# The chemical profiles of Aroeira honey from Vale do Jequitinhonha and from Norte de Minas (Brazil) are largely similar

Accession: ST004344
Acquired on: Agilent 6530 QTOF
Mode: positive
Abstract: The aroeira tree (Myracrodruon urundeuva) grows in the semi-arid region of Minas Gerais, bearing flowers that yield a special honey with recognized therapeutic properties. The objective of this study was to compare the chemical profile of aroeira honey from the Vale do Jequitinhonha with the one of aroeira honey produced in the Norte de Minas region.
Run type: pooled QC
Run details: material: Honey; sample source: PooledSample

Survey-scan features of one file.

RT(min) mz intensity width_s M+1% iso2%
6.55 721.215 1.3e3 10 - -
6.55 546.146 1.2e3 17 - -
6.56 217.106 2.5e3 11 - -
6.56 276.055 2.3e3 15 - -
6.56 162.130 1.7e3 14 - -
6.56 232.097 1.3e3 13 - -
6.56 247.114 1.3e3 8 - -
6.56 753.155 1.1e3 9 - -
6.57 715.200 1.8e3 11 - -
6.57 813.172 1.1e3 11 - -
6.58 699.232 3.5e3 10 43 -
6.58 204.101 1.5e3 7 - -
6.59 162.091 4.5e3 14 - -
6.59 464.063 4.1e3 14 26 -
6.59 144.080 2.3e3 12 - -
6.59 694.221 2.3e3 10 33 -
6.59 709.190 2.2e3 10 52 -
6.59 280.118 1.9e3 6 - -
6.59 412.091 1.9e3 11 - -
6.59 164.985 1.7e3 5 - -
6.59 501.159 3.1e3 5 21 -
6.59 274.109 2.1e3 15 - -
6.59 244.097 2.0e3 13 - -
6.59 418.034 1.9e3 15 - -
6.59 164.988 1.7e3 4 - -
6.59 292.028 1.6e3 12 - -
6.59 222.114 1.3e3 4 - -
6.59 386.087 1.1e3 15 - -
6.60 268.118 1.7e3 5 - -
6.60 298.130 1.6e3 7 - -
6.60 320.111 1.2e3 4 - -
6.60 448.084 1.1e3 13 - -
6.61 264.054 2.0e3 13 - -
6.61 731.171 1.9e3 8 - -
6.61 266.132 1.8e3 6 - -
6.61 405.173 1.4e3 11 - -
6.61 314.099 1.3e3 6 - -
6.61 480.037 1.1e3 7 - -
6.62 382.059 2.4e3 11 - -
6.62 855.269 1.7e3 6 40 -
